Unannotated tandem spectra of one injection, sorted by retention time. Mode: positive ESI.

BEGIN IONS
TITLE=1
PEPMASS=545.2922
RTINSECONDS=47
203.1022 100
201.1219 71
272.1587 62
173.1280 32
204.1048 18
231.0965 16
167.0814 15
157.0960 13
202.1256 12
185.0892 12
403.2231 12
187.1035 12
215.1401 12
343.1977 11
273.1632 10
141.0989 10
174.1322 9
274.1380 9
143.1175 9
345.1797 9
266.1513 9
404.2229 9
221.0556 8
254.1477 8
244.0885 8
129.0984 7
315.2070 7
216.0948 7
270.1472 7
101.0704 7
244.1270 6
169.0955 6
270.1034 6
242.1487 6
229.1201 6
284.1597 5
END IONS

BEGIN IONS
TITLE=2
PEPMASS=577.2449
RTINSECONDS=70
159.0766 100
145.0614 56
187.0715 48
260.0858 47
247.1279 46
185.0525 28
238.0819 27
463.7816 24
398.1960 21
175.1207 20
154.1239 18
314.1761 18
201.1218 17
331.1197 17
313.1090 17
356.1536 16
391.1728 16
172.1297 15
441.1835 15
387.1803 15
373.1728 15
231.0672 15
132.1005 14
577.2527 14
388.1221 13
304.1482 13
429.1462 13
155.1242 13
186.0775 13
248.1565 13
260.1275 13
141.0995 12
227.0810 12
101.0701 12
126.0549 12
128.8690 12
END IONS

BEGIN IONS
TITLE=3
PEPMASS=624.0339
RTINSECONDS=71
622.0289 100
540.0042 15
477.9860 6
558.0148 5
393.9688 4
END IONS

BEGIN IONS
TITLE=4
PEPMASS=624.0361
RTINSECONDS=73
622.0289 100
540.0057 14
477.9847 8
558.0168 5
624.0312 5
475.9913 5
END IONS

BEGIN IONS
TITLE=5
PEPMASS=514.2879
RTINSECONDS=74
203.1003 100
300.1553 76
172.1342 31
215.1411 26
490.0153 21
201.1212 20
301.1683 19
285.1234 17
153.0531 15
203.0576 15
206.1008 15
187.1087 15
135.0359 14
187.1637 14
240.1006 14
166.0867 14
129.1061 14
183.1069 14
244.1404 14
225.0190 13
343.2448 13
138.0566 13
242.9953 13
287.0802 13
341.2077 13
200.0280 13
201.0893 13
211.1480 13
250.1019 13
279.1305 13
470.1476 13
199.1799 12
247.0901 12
303.1033 12
195.1108 12
277.1349 12
END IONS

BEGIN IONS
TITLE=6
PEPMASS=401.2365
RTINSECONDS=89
187.1072 100
187.1414 52
115.9590 15
143.1156 14
217.1157 12
211.1538 10
231.0930 9
127.0843 8
116.0710 8
215.1359 8
130.0474 7
271.1059 7
188.1120 7
142.1247 7
269.0642 6
132.0666 6
275.1728 6
295.9788 6
355.9643 6
373.0963 6
114.0914 5
169.0125 5
351.9984 5
188.1488 5
257.0948 5
393.6636 5
159.0444 5
161.0965 5
344.1477 5
175.0845 5
125.1128 5
145.0168 5
264.1214 5
358.9992 5
229.1515 5
314.1023 5
END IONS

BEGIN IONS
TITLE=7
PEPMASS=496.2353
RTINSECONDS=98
316.1746 100
334.1855 31
310.0782 30
317.1833 22
136.0757 21
166.1225 20
230.1166 19
298.1661 18
241.0720 18
368.9308 17
441.1339 16
157.0851 16
280.0979 16
197.2128 15
252.0832 15
457.2771 15
186.0967 15
322.1823 14
281.1640 14
294.0704 13
120.0834 13
157.0564 13
210.0450 13
227.0752 13
242.1064 13
244.0916 13
391.1489 13
467.1360 13
216.1015 12
319.8887 12
346.0089 12
349.1997 12
184.0697 12
307.1032 12
426.6798 12
196.1423 12
END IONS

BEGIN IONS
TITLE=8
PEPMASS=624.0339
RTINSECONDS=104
622.0298 100
540.0062 14
558.0151 7
477.9869 6
END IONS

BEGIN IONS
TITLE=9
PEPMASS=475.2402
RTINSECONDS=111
201.1226 100
187.1065 49
229.1180 49
183.1106 38
247.1252 27
143.1169 27
148.0591 26
288.1610 25
202.1218 24
339.2142 23
215.1374 21
251.0775 20
187.0749 19
269.0764 19
200.7767 19
227.1142 19
230.1270 19
192.9955 18
191.0591 18
185.0136 17
215.1092 17
216.9878 17
321.2211 17
394.1373 17
213.0965 17
283.7057 17
240.1389 17
238.0600 16
357.1000 16
205.0721 16
129.0679 16
195.0782 16
220.0584 16
272.1708 16
337.2076 16
344.9744 16
END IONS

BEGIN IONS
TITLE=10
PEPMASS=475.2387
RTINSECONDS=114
201.1234 100
187.1048 57
247.1266 39
229.1174 27
148.0628 22
339.2238 20
157.0940 18
115.0943 18
185.1313 17
196.0141 17
202.1255 17
157.1350 17
460.1825 16
284.1307 15
208.1060 15
335.1031 15
180.9952 14
230.1175 14
110.1083 14
129.1049 14
202.1618 14
343.2703 14
126.0728 14
187.0697 14
248.1629 14
336.6516 14
310.1305 14
174.0759 14
158.1384 13
169.0719 13
213.0673 13
237.1069 13
257.0431 13
128.9934 13
133.1026 13
163.0678 13
END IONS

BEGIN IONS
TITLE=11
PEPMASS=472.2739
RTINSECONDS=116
187.1079 100
201.1215 49
185.1293 46
157.1293 22
143.1159 20
181.0952 20
270.1435 19
229.1170 19
199.1088 19
187.0757 18
148.0583 18
153.1030 18
341.1833 17
153.9470 17
101.0802 15
249.0969 15
234.0014 14
276.8834 14
286.1823 14
173.0991 14
187.1447 14
271.0731 14
288.1517 14
171.1155 13
224.1462 13
386.2840 13
339.2290 13
155.1165 13
229.1604 13
258.1020 13
313.1553 13
195.9924 13
383.2428 13
153.0211 13
188.1235 13
199.1799 13
END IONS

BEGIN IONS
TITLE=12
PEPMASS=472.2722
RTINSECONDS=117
187.1064 100
229.1152 29
201.1228 22
148.0592 21
357.1871 21
454.2659 20
185.1274 19
130.0678 17
338.2072 15
133.0591 14
171.1129 14
199.1827 14
231.0976 13
293.0519 13
200.1349 13
110.0812 13
373.2191 13
355.2002 12
308.6761 12
195.0130 11
227.9806 11
248.9746 11
217.0901 10
192.0879 10
238.0261 10
248.1316 10
359.2553 10
337.0129 10
410.1620 10
88.9326 10
199.0728 10
157.1342 9
175.1203 9
211.1047 9
288.1507 9
296.0506 9
END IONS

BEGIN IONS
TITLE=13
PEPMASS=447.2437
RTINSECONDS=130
173.1275 100
187.1424 58
233.1127 52
197.1253 49
201.1224 35
125.1078 24
142.1209 24
155.1164 24
234.1129 23
126.0528 22
187.1047 22
128.1061 21
183.1116 21
169.0978 19
201.0854 18
184.1116 18
215.0595 17
115.0922 17
198.1335 17
248.0659 17
177.0538 17
173.0934 16
140.0643 16
299.0577 15
241.1109 15
105.0657 15
175.0894 15
211.1111 15
215.1353 15
85.9200 14
293.1251 14
226.9434 14
397.6768 14
99.9264 14
182.0675 14
247.0151 14
END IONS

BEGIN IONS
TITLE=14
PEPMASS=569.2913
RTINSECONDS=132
323.1952 100
324.2008 22
371.2048 20
164.1059 17
245.1897 17
353.1998 16
371.2261 16
371.2206 14
196.1350 11
186.1102 11
189.0850 9
554.2578 9
277.1989 9
323.2552 8
376.8300 8
551.2854 8
239.1094 8
343.1236 8
354.2151 8
110.0677 8
325.2083 8
137.0811 7
369.0645 7
311.2099 7
372.2180 7
167.1212 7
179.0776 7
187.0878 7
147.1108 6
255.8910 6
136.0775 6
178.0508 6
230.1013 6
324.9605 6
95.0874 6
164.0671 6
END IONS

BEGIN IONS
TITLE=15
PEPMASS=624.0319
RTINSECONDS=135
622.0291 100
540.0039 14
477.9880 6
558.0157 6
393.9716 4
END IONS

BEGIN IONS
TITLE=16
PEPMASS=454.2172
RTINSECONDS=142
245.1149 100
287.1475 34
117.0675 25
231.1159 24
384.1858 22
185.1651 20
145.0630 19
359.2329 18
221.1308 17
120.0818 17
136.0756 17
185.1028 17
255.1379 17
345.1664 16
157.1097 16
337.1846 16
203.1021 16
411.2321 15
191.0480 15
405.2292 15
129.0647 14
181.7914 14
208.1070 14
307.1590 14
402.7271 13
169.0953 13
204.7676 13
113.0394 13
406.2330 13
152.0319 12
159.0044 12
401.7043 12
223.1119 12
260.1470 12
379.1952 12
130.1054 12
END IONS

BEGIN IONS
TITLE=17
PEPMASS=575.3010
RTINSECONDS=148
244.0931 100
357.1756 56
185.1613 28
216.0973 23
213.1586 21
245.0907 21
201.1268 19
199.1430 18
226.0803 17
199.0682 17
171.0768 16
340.1495 16
187.1102 15
358.1749 14
212.0966 13
102.0564 13
231.0921 12
315.1936 12
227.1801 12
108.0821 12
156.0978 12
200.1811 11
302.1388 11
215.1396 11
159.0922 10
146.0817 10
230.1348 10
185.0478 10
355.2019 10
212.1241 10
347.8231 10
226.1208 10
129.1017 10
456.2393 10
245.1195 9
252.1385 9
END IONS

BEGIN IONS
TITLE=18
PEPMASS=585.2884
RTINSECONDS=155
245.1132 100
185.1635 26
244.1320 18
213.1582 16
148.0545 14
209.0888 13
356.1446 13
171.0726 12
225.0865 11
353.1887 11
464.2462 11
155.0833 10
240.1695 9
112.0567 9
121.0290 9
130.0606 9
246.1189 8
102.0560 8
186.1636 8
181.0949 7
274.1418 7
279.0974 7
244.0907 7
199.1837 7
339.1673 7
187.1090 7
215.1321 7
282.1093 7
136.0794 6
183.1526 6
197.0853 6
263.1322 6
456.2461 6
286.1784 6
343.1877 6
585.2916 6
END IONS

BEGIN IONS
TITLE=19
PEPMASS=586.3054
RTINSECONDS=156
245.1127 100
185.1641 35
244.1280 24
246.1156 24
213.1559 23
225.0848 22
351.1698 18
148.0585 18
342.1812 18
129.1031 16
155.0830 16
169.1368 14
181.0941 14
217.1347 13
186.1666 13
270.1453 13
303.1500 12
130.0463 12
286.1792 12
136.0727 12
163.0348 11
209.0921 11
357.1497 11
127.0844 11
225.1203 11
102.0545 10
242.1476 10
155.1256 10
156.0694 10
211.1420 10
244.0902 10
199.1756 10
157.1424 10
171.0734 10
371.1879 10
147.0772 9
END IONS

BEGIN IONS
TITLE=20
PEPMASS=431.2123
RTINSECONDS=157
116.0701 100
175.0706 59
203.0636 55
229.1551 35
102.0562 30
298.1397 30
156.0779 30
159.0930 29
185.0564 29
112.0380 28
199.1795 26
213.1581 26
120.0821 26
157.0619 26
186.0542 26
229.1179 26
130.0890 24
163.0400 24
129.0678 21
235.1230 20
263.1357 19
314.1710 19
177.0627 18
173.0926 18
130.0633 17
173.1266 17
187.1065 17
215.1413 17
176.0753 17
188.0713 17
185.1261 16
111.0532 16
230.1588 16
202.0843 15
282.0941 15
292.0864 15
END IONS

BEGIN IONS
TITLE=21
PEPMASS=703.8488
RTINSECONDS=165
189.0874 100
618.7907 43
619.2977 41
396.1870 39
129.1013 28
339.1634 27
171.0739 25
653.3254 21
619.8002 20
268.1286 19
533.7574 17
172.0773 17
143.1177 17
391.1556 16
311.1751 16
186.1237 14
445.2338 14
525.2320 14
566.3209 14
169.1003 13
226.1206 13
610.2785 13
654.3275 13
127.0883 12
155.0813 12
510.2780 12
187.1086 11
198.1249 11
204.0903 10
244.1314 10
352.2038 10
374.2608 10
548.1461 10
556.2678 10
124.0413 10
317.1746 10
END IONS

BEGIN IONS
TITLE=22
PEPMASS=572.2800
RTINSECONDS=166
156.0761 100
230.1129 60
145.0598 51
255.1420 37
110.0722 35
243.1346 31
229.1176 30
215.1369 23
187.1080 23
227.0964 22
221.1329 21
245.1882 20
258.1022 19
171.0751 18
216.0963 18
572.2877 17
130.0520 17
186.0848 17
199.1791 15
323.1973 15
285.1487 15
383.2157 15
324.1980 14
336.1487 14
157.0762 14
201.1244 14
143.1144 14
340.1521 14
156.1014 14
216.1395 14
317.1443 14
259.1028 14
299.1402 14
411.2280 13
297.1598 13
483.2365 13
END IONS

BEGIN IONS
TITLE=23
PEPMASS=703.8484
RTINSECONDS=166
189.0868 100
619.3000 52
129.1022 46
618.7916 45
339.1605 40
143.1176 37
396.1862 35
171.0770 26
493.2418 23
311.1683 19
653.3196 19
556.2679 19
533.7620 19
186.1248 18
368.1894 16
397.1739 16
619.7993 15
257.1570 15
190.0862 15
620.2980 14
436.1919 13
268.1276 12
283.1347 12
171.1127 12
228.0964 12
127.0866 11
375.2053 11
155.0792 11
566.2834 11
538.2859 11
468.2188 10
525.2418 10
445.2397 10
271.1060 9
292.1000 9
654.3083 9
END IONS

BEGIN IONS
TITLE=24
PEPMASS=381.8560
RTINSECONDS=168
110.0710 100
156.0766 85
244.1660 45
341.2182 32
120.0806 29
287.1497 23
173.1288 21
227.1033 17
117.0671 17
173.0905 17
112.0867 17
147.1137 17
221.1283 15
255.1423 15
157.1294 15
201.1230 15
157.1083 15
237.1306 14
143.0815 14
199.1044 14
172.0714 14
136.0745 14
185.1275 14
304.1736 13
115.0880 13
166.0595 13
188.1039 13
129.0990 12
342.2260 12
269.1610 12
201.0852 12
355.2079 12
226.1530 12
195.1127 11
338.1872 11
127.0518 11
END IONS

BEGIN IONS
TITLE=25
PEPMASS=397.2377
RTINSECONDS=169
277.1381 100
173.1296 93
110.0710 92
187.1073 60
136.0755 50
294.1661 43
343.2101 33
120.0801 33
320.1740 29
112.0863 25
251.1495 23
390.2155 23
183.1091 23
252.1467 23
326.1840 23
241.1379 22
201.1261 22
352.1891 21
205.1215 19
345.2070 18
137.0834 17
297.1886 17
155.0907 17
340.6910 17
166.0621 16
158.0993 16
202.1295 16
234.1230 16
128.1054 16
273.1127 16
140.1090 16
165.0762 16
173.0983 15
237.1684 15
278.1396 15
206.0998 15
END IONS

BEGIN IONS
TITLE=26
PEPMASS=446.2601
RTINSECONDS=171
200.1389 100
219.1324 32
228.1327 27
183.1130 26
155.1174 25
188.0710 24
201.1248 20
141.1021 17
142.1043 14
132.1021 13
181.0620 9
145.0615 8
258.1447 8
171.0726 8
209.1649 8
202.0861 8
205.0958 8
215.1315 8
154.0490 7
315.1637 7
341.2174 7
187.1091 7
158.0859 7
279.1381 7
297.1566 7
117.0604 7
202.1286 7
298.1455 7
229.1410 6
246.1070 6
173.0677 6
173.0849 6
171.1133 6
276.1577 6
183.1448 6
199.1826 6
END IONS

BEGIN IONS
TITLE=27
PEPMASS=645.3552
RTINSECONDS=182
242.1504 100
404.2134 20
645.3500 19
274.1024 19
245.1125 18
268.1299 15
131.1192 15
183.1514 15
273.1227 14
387.1924 14
203.0988 14
243.1528 13
315.1776 13
284.1265 11
225.1214 11
343.2086 11
216.1000 11
369.1866 11
286.1439 11
449.1614 11
201.1235 10
129.1013 10
234.1076 10
405.2146 10
138.0557 10
229.1099 10
412.2410 10
187.1454 9
197.1257 9
229.1541 9
272.1809 9
294.1388 9
215.1387 9
379.1570 9
351.1703 8
355.2373 8
END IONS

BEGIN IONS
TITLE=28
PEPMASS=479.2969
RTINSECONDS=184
223.1546 100
251.1491 74
346.2241 54
110.0719 49
178.1336 33
347.2245 26
116.0728 21
120.0792 20
224.1564 20
138.0649 20
252.1514 20
230.1106 14
263.1400 13
229.1523 12
179.1379 12
206.1256 12
136.0746 10
213.0832 10
157.0599 10
150.0538 10
188.0726 10
199.1899 9
101.0733 9
157.0958 9
166.0849 9
198.1101 9
102.0532 9
129.1045 9
233.1347 9
111.0480 8
165.0540 8
328.2185 8
255.1307 8
185.0961 8
345.1279 7
282.1117 7
END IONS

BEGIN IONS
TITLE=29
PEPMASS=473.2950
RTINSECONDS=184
245.1123 100
199.1791 100
173.0925 90
159.1127 79
171.1131 68
187.1090 59
247.1267 58
227.1758 32
136.0771 31
201.1204 31
171.1481 31
213.1597 28
143.1176 27
270.1829 26
248.1281 22
199.1417 20
229.1339 20
120.0819 20
222.1104 20
148.0627 19
341.1945 19
183.1141 19
363.1142 19
123.0477 19
318.0643 18
185.1662 17
199.0765 17
174.0981 16
261.0490 16
171.0765 16
395.1525 16
183.1436 15
229.0597 15
185.0514 15
470.2501 15
169.1336 15
END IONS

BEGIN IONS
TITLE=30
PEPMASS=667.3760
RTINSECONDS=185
230.1126 100
183.1489 59
226.1186 55
339.2020 52
211.1434 46
438.2705 46
311.2090 36
310.2120 28
439.2721 22
329.1854 21
410.2741 19
367.2322 15
312.2146 14
539.3097 14
213.0862 14
340.2041 12
282.2171 11
184.1529 9
228.1673 8
227.1237 8
325.1902 8
360.1058 8
228.1296 8
274.0894 7
231.1121 6
540.3212 6
127.0883 6
169.1368 6
331.1812 6
431.2209 5
440.2712 5
411.2747 5
197.1301 5
393.2443 5
185.1606 5
197.0901 5
END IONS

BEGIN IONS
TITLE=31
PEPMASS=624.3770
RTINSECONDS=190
622.0287 100
397.2084 53
300.1549 35
540.0050 19
203.1021 13
398.2100 13
195.1125 9
126.0551 7
477.9874 6
167.1178 5
413.9760 5
301.1558 5
227.1737 4
393.9703 4
475.9922 4
END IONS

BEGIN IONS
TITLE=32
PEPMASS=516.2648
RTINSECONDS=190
227.1031 100
358.1984 82
199.1043 40
187.1080 38
269.1616 36
184.0689 29
229.1577 29
203.1014 25
297.1631 25
183.1488 25
243.1330 25
300.1489 25
215.1391 24
467.2388 23
261.1428 22
202.0847 22
137.0786 21
197.1219 20
185.1292 19
201.1217 19
205.0834 19
402.1448 19
279.1306 19
156.0779 18
136.0751 18
287.1765 17
188.0714 17
173.1269 17
359.1966 17
268.1359 17
315.1627 17
132.0979 16
341.1835 16
185.1633 16
159.0782 16
173.0896 16
END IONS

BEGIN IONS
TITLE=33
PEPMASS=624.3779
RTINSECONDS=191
622.0290 100
397.2077 70
300.1545 60
203.1019 21
540.0053 19
398.2108 15
195.1120 13
301.1589 12
126.0546 9
477.9863 9
558.0165 9
227.1758 7
393.9705 5
475.9916 5
399.2120 5
END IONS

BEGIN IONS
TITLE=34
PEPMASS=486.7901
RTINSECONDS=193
201.1225 100
183.1120 78
243.1326 73
199.1797 67
242.1482 63
197.1283 58
229.1198 39
216.0997 31
102.0563 29
429.1249 28
204.1315 25
339.1658 25
260.1601 24
196.1472 23
215.1369 22
227.1753 21
275.0565 19
138.0909 19
132.1015 18
101.0689 18
330.1643 18
202.1275 17
357.1733 17
211.1071 16
129.1007 15
416.2124 15
225.1225 15
213.0924 14
303.2018 14
156.1014 14
214.1509 14
227.1049 14
213.1620 13
116.0733 13
203.1328 13
244.1299 13
END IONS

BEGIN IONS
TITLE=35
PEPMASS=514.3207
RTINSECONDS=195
203.1022 100
185.1638 68
213.1587 51
215.1391 29
201.1227 23
302.1701 9
214.1637 7
229.1514 7
186.1667 7
204.1041 6
169.1357 6
229.1146 6
187.0714 6
213.1246 5
156.0847 5
159.0795 4
202.1318 4
END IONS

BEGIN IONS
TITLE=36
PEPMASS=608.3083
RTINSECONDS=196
215.1381 100
155.0818 22
272.1597 20
171.0799 20
127.0881 18
318.1804 17
216.1432 17
185.0924 14
299.1717 14
242.1492 14
186.0897 13
233.1641 13
412.2172 12
483.2603 12
157.0972 12
120.0815 11
243.1276 10
187.1067 10
485.2385 10
261.1602 9
244.1232 9
413.2245 9
518.7779 9
549.7717 8
171.1101 8
599.8027 8
527.7841 8
213.1204 8
319.1812 8
257.1218 8
247.0726 7
454.2314 7
231.1014 7
598.2997 7
169.1300 7
491.2415 7
END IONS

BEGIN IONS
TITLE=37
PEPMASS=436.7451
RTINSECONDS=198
229.1540 100
143.1175 46
269.1255 40
203.1034 40
387.1998 39
368.2287 28
231.0965 27
145.0606 23
385.2565 23
115.0868 22
112.0864 21
230.1579 17
251.1148 17
286.1512 16
187.0716 16
370.1738 16
359.2008 15
401.2146 14
270.1227 13
185.0936 13
117.0643 13
343.1731 12
171.1108 12
113.0721 11
388.2035 11
255.1448 10
369.2244 10
181.0917 9
272.1626 9
240.1412 9
226.1170 9
215.1373 8
248.1241 8
308.1627 8
209.1379 8
136.0737 8
END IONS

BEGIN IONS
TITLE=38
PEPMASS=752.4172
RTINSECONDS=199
526.2497 100
429.1968 34
527.2546 26
332.1418 19
430.1996 12
752.4135 9
126.0549 8
528.2645 7
227.1740 6
167.1177 6
195.1137 6
333.1416 5
END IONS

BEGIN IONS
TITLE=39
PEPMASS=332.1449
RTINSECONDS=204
245.1095 100
314.1310 92
332.1412 56
288.1516 55
231.0574 49
204.0693 24
205.0767 19
203.0622 18
231.0927 15
246.1115 14
315.1330 12
268.1442 9
191.0613 7
289.1532 7
189.0459 6
232.0598 6
217.0786 5
END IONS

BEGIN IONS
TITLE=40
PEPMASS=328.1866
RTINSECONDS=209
245.1076 100
314.1289 79
288.1495 55
231.0548 52
204.0704 33
205.0765 28
203.0618 20
191.0621 19
231.0929 19
189.0464 15
268.1451 12
286.1340 12
218.0866 8
219.0901 8
227.1015 8
217.0802 7
120.0800 7
312.1325 7
184.0641 6
230.0822 6
217.1169 5
176.0706 5
130.0640 5
271.0835 5
148.0561 5
169.0986 5
232.1285 5
202.0894 5
135.0484 4
136.0555 4
161.0718 4
156.0781 4
249.0717 4
141.1014 4
174.0806 4
205.0438 4
END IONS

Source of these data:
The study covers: Homo sapiens, Rattus norvegicus
Mass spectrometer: maXis
Preparation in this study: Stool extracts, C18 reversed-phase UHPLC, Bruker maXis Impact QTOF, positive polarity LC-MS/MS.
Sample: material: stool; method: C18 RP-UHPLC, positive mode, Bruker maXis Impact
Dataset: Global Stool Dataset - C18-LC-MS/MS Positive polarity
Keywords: Stool
